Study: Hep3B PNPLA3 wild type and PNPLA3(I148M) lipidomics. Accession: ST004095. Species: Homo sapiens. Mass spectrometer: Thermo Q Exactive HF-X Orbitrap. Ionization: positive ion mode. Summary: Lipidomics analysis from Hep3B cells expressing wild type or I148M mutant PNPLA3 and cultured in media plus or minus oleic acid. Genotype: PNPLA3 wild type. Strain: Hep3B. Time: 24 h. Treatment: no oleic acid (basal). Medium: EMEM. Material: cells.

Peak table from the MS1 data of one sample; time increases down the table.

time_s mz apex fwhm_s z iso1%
1173 1646.4470 7.1e6 4 1 159
1173 1675.4593 2.2e6 4 - -
1173 1678.4587 1.2e6 4 - -
1173 838.7487 1.0e6 6 1 76
1173 383.3303 9.3e5 6 - -
1173 892.7952 6.3e5 7 - -
1174 977.7545 7.3e5 7 - -
1174 960.7998 6.7e5 10 - -
1175 917.6987 3.4e6 6 1 71
1175 1403.9952 1.8e6 10 - -
1175 1424.0325 1.7e6 10 1 25
1175 1250.1353 1.1e6 4 1 97
1175 938.8154 8.2e5 4 - -
1175 1025.8340 5.9e5 5 - -
1175 218.2112 5.9e5 24 - -
1175 483.4081 5.7e5 48 - -
1176 926.7807 4.6e6 5 1 46
1176 891.6835 4.4e6 5 1 65
1176 865.6683 3.5e6 4 1 46
1176 1430.0087 3.2e6 10 1 79
1176 699.6027 2.8e6 165 1 71
1176 952.7952 2.6e6 6 1 77
1176 1456.0231 2.4e6 7 1 89
1176 886.7777 2.1e6 6 - -
1176 912.8011 1.5e6 5 1 59
1176 704.6294 1.4e6 220 - -
1176 1750.4918 1.1e6 4 - -
1176 1268.1621 9.2e5 4 - -
1176 975.8090 9.1e5 13 - -
1176 978.8115 8.5e5 6 - -
1176 878.3115 8.1e5 4 - -
1176 986.8838 6.9e5 42 - -
1176 854.7289 6.8e5 5 - -
1176 625.5182 6.8e5 7 - -
1177 927.7375 2.0e6 10 1 93
1177 970.8383 1.4e6 12 - -
1177 1451.9866 1.2e6 12 1 113
1177 901.7684 1.2e6 4 - -
1177 597.4875 9.4e5 5 - -
1177 599.5023 9.0e5 8 - -
1177 1724.4792 8.6e5 4 - -
1177 468.3890 8.6e5 4 - -
1177 943.7097 8.5e5 9 1 89
1178 1499.0637 1.4e6 17 - -
1178 1479.0119 1.2e6 8 - -
1178 384.3252 1.1e6 44 - -
1178 841.6676 5.8e6 16 1 65
1178 998.8155 3.7e6 10 - -
1178 1699.4735 2.1e6 15 - -
1178 683.6559 1.8e6 77 - -
1178 1726.4938 1.3e6 5 - -
1178 1000.8216 1.3e6 10 - -
1178 338.3413 9.8e5 114 - -
1178 1000.9004 8.2e5 4 - -
1179 934.7845 7.6e6 6 1 67
1179 827.6546 3.0e6 3 - -
1179 684.6109 2.9e6 102 - -
1179 813.9045 2.8e6 5 - -
1179 1673.4576 2.6e6 5 1 96
1179 803.7101 1.8e6 9 - -
1179 828.6719 1.7e6 3 - -
1179 814.8967 1.5e6 3 - -
1179 1701.4819 1.4e6 4 - -
1179 703.6544 1.1e6 29 - -
1180 603.5337 4.5e6 5 - -
1180 1628.3958 3.6e6 10 1 128
1180 1654.4128 2.8e6 13 1 103
1180 687.6301 2.5e6 112 - -
1180 205.1860 1.4e6 11 - -
1180 906.8467 1.4e6 8 - -
1180 211.6895 8.2e5 3 - -
1181 1602.3789 4.7e6 8 1 128
1181 801.3137 1.5e6 8 - -
1181 701.5825 1.3e6 8 - -
1181 964.9086 1.2e6 79 - -
1181 205.4366 1.1e6 9 - -
1181 205.4318 8.7e5 10 - -
1181 679.6343 8.3e5 9 - -
1182 815.6521 6.6e6 8 1 60
1182 520.5079 1.8e6 6 - -
1182 796.7732 1.6e6 4 - -
1182 205.1807 1.3e6 12 - -
1182 777.6940 1.1e6 5 - -
1183 882.7535 6.0e6 5 1 66
1183 1576.3649 4.7e6 7 1 145
1183 214.3780 3.3e6 9 - -
1183 1550.3498 2.9e6 3 1 108
1183 302.7891 1.4e6 11 - -
1183 1618.3550 1.2e6 5 1 158
1184 1519.3789 4.8e6 3 1 84
1184 825.7363 2.3e6 6 - -
1184 1720.4645 7.6e6 4 1 125
1184 773.6618 6.1e6 6 1 70
1184 789.6366 2.1e6 5 - -
1184 996.8015 1.2e6 4 - -
1185 1751.4925 2.0e6 5 1 113
1185 1749.4743 1.9e6 4 - -
1185 658.5096 1.7e6 342 - -
1185 313.3208 1.7e6 81 - -
1185 1673.4575 1.4e6 6 1 92
1185 814.9011 1.2e6 4 - -
1185 211.6848 9.4e5 15 - -
1185 932.8648 8.6e5 6 - -
1186 1675.4731 7.0e6 7 1 103
1186 601.5182 5.8e6 6 1 43
1186 1701.4870 5.0e6 6 1 66
1186 526.4310 2.1e6 425 1 36
1186 496.4205 1.1e6 25 - -
1186 1436.0392 1.0e6 8 - -
1186 204.0977 1.0e6 8 - -
1186 1419.0027 9.4e5 7 - -
1186 840.5887 8.9e5 4 - -
1186 1431.0133 8.3e5 11 - -
1187 573.4871 6.7e6 10 1 41
1187 867.6832 4.9e6 12 1 70
1187 1700.4780 2.6e6 7 - -
1187 952.7969 2.2e6 4 1 51
1187 917.6993 2.2e6 5 - -
1187 1680.4247 1.8e6 10 1 112
1187 839.5961 1.8e6 5 - -
1187 847.8512 1.6e6 10 - -
1187 854.0032 1.5e6 4 1 65
1187 1706.4445 1.3e6 10 1 84
1187 854.7197 1.1e6 7 - -
1187 829.7285 1.1e6 5 - -
1187 672.5244 9.6e5 9 - -
1187 880.3548 8.6e5 15 - -
1187 211.6898 8.5e5 9 - -
1187 761.5868 8.2e5 11 - -
1187 623.5034 7.5e5 4 - -
1187 546.2846 6.6e5 6 - -
1188 901.7252 6.1e6 5 1 57
1188 902.7791 5.3e6 12 1 67
1188 1727.4929 3.0e6 8 - -
1188 806.7221 2.5e6 10 1 58
1188 1461.0510 1.7e6 12 1 82
1188 597.4870 9.8e5 4 - -
1188 246.2423 8.2e5 27 - -
1189 1024.8315 4.8e6 5 1 85
1189 875.7079 3.3e6 5 1 62
1189 1250.1349 2.8e6 6 1 85
1189 658.5956 1.4e6 132 - -
1189 227.0701 8.1e5 12 - -
1189 420.3319 7.4e5 10 - -
1189 1732.4597 6.9e5 6 - -
1190 1267.1621 2.3e6 5 1 84
1190 891.6825 1.1e6 4 - -
1190 1430.0057 7.9e5 5 - -
1190 1230.1665 7.6e5 4 - -
1190 1497.0513 7.5e5 6 - -
1191 853.7163 2.9e6 10 - -
1191 218.2111 8.8e5 12 - -
1192 537.4872 1.5e6 5 - -
1192 725.6872 1.5e6 29 - -
1192 915.7397 1.3e6 5 - -
1192 384.3255 1.3e6 29 - -
1192 1611.4418 8.8e5 5 - -
1192 627.5342 7.6e5 6 - -
1192 816.7031 7.6e5 4 - -
1192 986.8816 6.7e5 5 - -
1193 904.7424 2.9e6 7 - -
1193 759.6722 1.4e6 24 - -
1193 874.7281 1.4e6 21 - -
1193 986.8172 8.9e5 5 - -
1193 788.6798 8.7e5 4 - -
1193 537.5348 8.1e5 25 - -
1193 928.7953 3.5e6 15 1 67
1193 919.7129 2.4e6 6 - -
1193 889.7251 1.9e6 5 1 67
1193 600.5059 1.3e6 10 - -
1193 955.8144 1.1e6 7 - -
1193 838.7852 9.2e5 5 - -
1193 785.7316 8.6e5 4 - -
1193 966.8137 7.6e5 6 - -
1194 893.6988 3.4e6 12 1 74
1194 271.1512 5.8e5 6 - -
1195 1449.0499 5.1e6 16 1 85
1195 1794.4832 4.5e6 4 - -
1195 1822.4984 1.5e6 4 1 151
1195 960.8012 1.3e6 5 - -
1195 1027.9105 1.0e6 20 - -
1195 680.4795 9.9e5 23 - -
1195 565.5659 9.2e5 17 - -
1195 234.0969 6.2e5 10 - -
1196 953.7553 4.3e6 5 1 64
1196 599.5026 2.8e6 8 - -
1196 1691.4969 2.7e6 7 - -
1196 969.7294 2.3e6 4 1 51
1196 1004.8274 1.8e6 4 - -
1196 1407.0149 1.5e6 10 1 45
1196 584.4725 1.3e6 28 - -
1196 855.7435 1.1e6 18 - -
1196 394.3522 1.0e6 28 - -
1196 1432.0243 7.6e5 6 - -
1197 589.5183 5.6e6 6 1 43
1197 916.7929 2.5e6 13 - -
1197 666.6581 2.4e6 17 - -
1197 952.8135 2.4e6 4 - -
1197 875.7297 9.5e5 12 - -
1197 865.2818 8.9e5 9 - -
1198 561.4870 5.3e6 8 1 51
1198 1651.4741 4.4e6 5 1 128
1198 890.7776 4.4e6 9 1 59
1198 978.8098 3.9e6 5 1 82
1198 1739.5070 3.8e6 4 1 116
1198 855.6827 3.1e6 11 1 67
1198 718.6455 2.8e6 154 1 46
1198 1663.4726 2.7e6 10 1 115
1198 1678.4911 2.4e6 9 1 72
1198 815.7819 2.4e6 5 1 59
1198 1765.5210 2.4e6 6 1 162
1198 914.6474 2.0e6 4 - -
1198 649.5187 1.7e6 4 - -
1198 1657.4352 1.3e6 6 - -
1198 650.5219 1.3e6 3 - -
1198 915.6370 1.2e6 3 - -
1198 1477.0739 1.1e6 15 - -
1198 1640.4678 9.1e5 6 - -
1198 1611.4415 7.3e5 6 - -
1199 1599.4409 4.7e6 5 1 91
1199 943.7145 4.6e6 6 1 58
1199 1625.4578 3.6e6 5 1 136
1199 1713.4905 3.3e6 5 1 141
1199 829.6675 2.7e6 7 1 63
1199 985.8793 2.7e6 133 - -
1199 524.4750 2.1e6 6 - -
1199 931.0315 1.7e6 4 - -
1199 827.7488 1.6e6 6 1 54
1199 802.0585 1.6e6 5 - -
1199 1637.4593 1.6e6 10 1 158
1199 704.6297 1.5e6 23 - -
1199 841.8470 1.5e6 5 - -
1199 815.5009 1.4e6 5 - -
1199 932.0475 1.3e6 4 - -
1199 1803.5312 1.3e6 4 1 104
1199 1397.0195 1.2e6 14 1 98
1199 1720.4584 1.1e6 7 - -
1199 803.0510 1.0e6 4 - -
1199 302.7938 1.0e6 9 - -
1199 701.6546 1.0e6 20 - -
1199 230.6981 8.9e5 4 - -
1199 1604.3964 8.1e5 5 - -
1199 1000.8960 8.0e5 20 - -
1199 1427.9910 7.3e5 14 - -
1199 629.5020 6.3e5 11 - -
1199 202.1808 6.0e5 7 - -
1199 208.6850 5.8e5 8 - -
1200 864.7636 4.5e6 6 1 46
1200 509.4557 4.0e6 6 1 34
1200 1688.4789 2.6e6 4 1 138
1200 1777.5187 1.5e6 7 1 153
1200 1751.5074 1.4e6 6 1 112
1200 839.7512 9.4e5 7 - -
1200 688.5197 8.9e5 20 - -
1200 1830.5530 8.9e5 5 - -
1200 726.6911 8.5e5 19 - -
1200 512.3005 8.5e5 18 - -
1200 551.5031 6.5e6 7 1 38
1200 537.4872 5.4e6 5 1 39
1200 962.8153 3.7e6 7 1 90
1200 917.6991 3.6e6 5 1 75
1200 623.5028 2.5e6 6 - -
1200 1406.0081 1.5e6 15 - -
1200 968.8823 1.4e6 34 - -
1200 732.5496 1.1e6 25 - -
1200 1669.4314 1.1e6 7 - -
1200 579.5258 9.8e5 10 - -
1200 1695.4484 9.6e5 9 - -
1200 282.2787 9.5e5 24 - -
1200 352.2455 9.3e5 25 - -
1200 1612.4474 8.3e5 4 - -
1200 224.1884 8.2e5 4 - -
1200 803.6519 8.0e5 4 - -
1201 787.6778 3.8e6 5 1 44
1201 903.7830 1.1e6 5 - -
1201 669.6247 9.8e5 9 - -
1202 1476.0708 2.5e6 16 - -
1202 724.6042 2.0e6 17 - -
1202 917.7980 2.0e6 12 1 39
1202 587.5027 1.5e6 6 - -
1202 600.4675 1.4e6 20 - -
1202 943.8139 1.1e6 6 - -
1202 217.1044 1.0e6 20 - -
1202 979.7710 9.8e5 4 - -
1202 941.7551 7.1e5 4 - -
1203 891.7399 3.6e6 5 1 61
1203 628.4985 9.7e5 7 - -
1203 842.6692 9.4e5 5 - -
1203 915.7421 6.7e5 4 - -
1204 865.7249 7.2e6 13 1 66
1204 825.6940 2.8e6 5 1 49
1204 588.5063 1.0e6 4 - -
1204 841.6690 9.3e5 5 - -
1204 548.4749 8.6e5 4 - -
1205 1868.5045 4.2e6 4 1 173
1205 955.7699 4.0e6 7 1 79
1205 881.6987 2.2e6 7 1 82
1205 1006.8459 1.5e6 5 1 70
1205 971.7435 1.2e6 6 1 79
1205 1896.5172 1.1e6 4 1 175
1205 571.4605 7.5e5 4 - -
1206 988.8320 8.0e5 7 - -
1206 391.2833 7.9e5 4 - -
1206 1446.0241 7.8e5 9 - -
1207 945.7296 6.0e6 5 1 57
1207 369.3513 3.0e6 5 1 36
1207 758.6441 2.1e6 4 - -
1207 966.8479 1.8e6 5 - -
1207 907.7733 1.6e6 6 - -
1207 1768.5380 1.3e6 7 - -
1208 980.8260 5.3e6 6 1 65
1208 939.8102 2.3e6 13 - -
1208 1831.5684 2.2e6 4 1 132
1208 963.9046 1.8e6 23 - -
1208 828.7121 1.7e6 4 - -
1208 933.0793 1.3e6 4 - -
1208 916.6338 1.2e6 5 - -
1208 1743.5287 1.1e6 7 - -
1208 730.6603 9.2e5 13 - -
1208 681.5946 9.0e5 10 - -
1208 761.5873 8.8e5 11 - -
1208 231.4468 7.1e5 4 - -
1208 231.2019 7.1e5 4 - -
1208 934.0948 6.1e5 4 - -
1208 919.7140 5.8e6 5 1 85
1208 1779.5384 5.1e6 4 1 112
1208 1805.5523 3.7e6 4 1 152
1208 625.5181 3.6e6 5 - -
1208 940.8267 2.8e6 6 - -
1208 890.9589 1.7e6 6 - -
1208 747.6628 1.1e6 4 - -
1208 231.1959 7.8e5 4 - -
1209 1026.8461 3.2e6 4 1 52
1209 599.5026 3.2e6 4 1 52
1209 214.3767 2.8e6 6 - -
1209 1753.5188 2.0e6 4 1 125
1210 930.8101 6.6e6 4 1 54
1210 895.7136 3.4e6 4 - -
1210 915.8140 2.6e6 4 - -
1211 1703.5044 5.0e6 4 1 110
1212 885.8234 2.7e6 4 - -
1212 218.6921 2.0e6 5 - -
1212 903.8023 1.9e6 5 - -
1213 842.5756 3.2e6 9 - -
1213 856.8086 3.0e6 4 - -
1214 1685.4610 5.0e6 12 - -
1214 212.1883 3.0e6 9 - -
1214 212.4392 1.9e6 10 - -
1215 857.0608 2.7e6 6 - -
1215 208.9006 1.8e6 5 - -
1216 841.5839 5.0e6 8 - -
1216 856.0470 4.9e6 8 - -
1216 1658.4415 4.5e6 9 1 117
1216 815.8951 4.5e6 5 - -
1216 212.1939 2.6e6 11 - -
1216 816.8880 2.5e6 5 - -
1216 205.6900 2.3e6 8 - -
1216 302.7889 2.3e6 8 - -
1216 205.6846 2.0e6 6 - -
1216 205.9406 1.9e6 5 - -
1217 1632.4206 4.9e6 5 1 128
1217 879.7849 3.8e6 10 - -
1217 205.9356 2.0e6 5 - -
1217 801.6941 7.2e6 5 1 75
1217 214.3788 5.4e6 11 - -
1217 910.7849 4.7e6 4 - -
1217 1607.4184 3.6e6 4 - -
1217 843.6842 3.1e6 6 1 63
1217 1606.4106 2.2e6 4 - -
1218 1757.5510 6.7e6 10 1 112
1218 218.6979 1.4e6 7 - -
1219 874.8858 5.6e6 5 - -
1219 1684.4608 3.9e6 10 - -
1219 1781.5546 3.5e6 5 1 74
1219 495.4401 2.6e6 4 - -
1220 964.8314 6.7e6 10 1 69
1220 857.7584 3.2e6 5 - -
1220 875.6882 3.0e6 7 - -
1220 867.2713 2.5e6 7 1 66
1220 882.3975 2.3e6 7 - -
1220 1729.5240 2.0e6 5 - -
1220 438.3783 1.5e6 22 - -
1220 218.9435 1.3e6 8 - -
1221 860.7685 7.5e6 6 - -
1221 852.7840 5.6e6 5 - -
1221 1710.4745 2.8e6 7 1 140
1221 1641.4911 2.2e6 7 1 88
1221 725.6881 1.5e6 13 - -
1221 556.4412 1.3e6 21 - -
1222 895.7137 5.1e6 9 1 51
1222 869.6987 4.3e6 16 1 59
1222 905.7996 4.0e6 9 - -
1222 883.4125 1.5e6 6 - -
1222 217.1043 1.1e6 5 - -
1223 930.8090 6.1e6 9 1 61
1223 1667.5066 3.9e6 6 1 104
1223 1737.4976 2.1e6 7 - -
1223 968.8822 1.4e6 15 - -
1223 512.4152 1.1e6 17 - -
1223 717.6139 8.8e5 6 - -
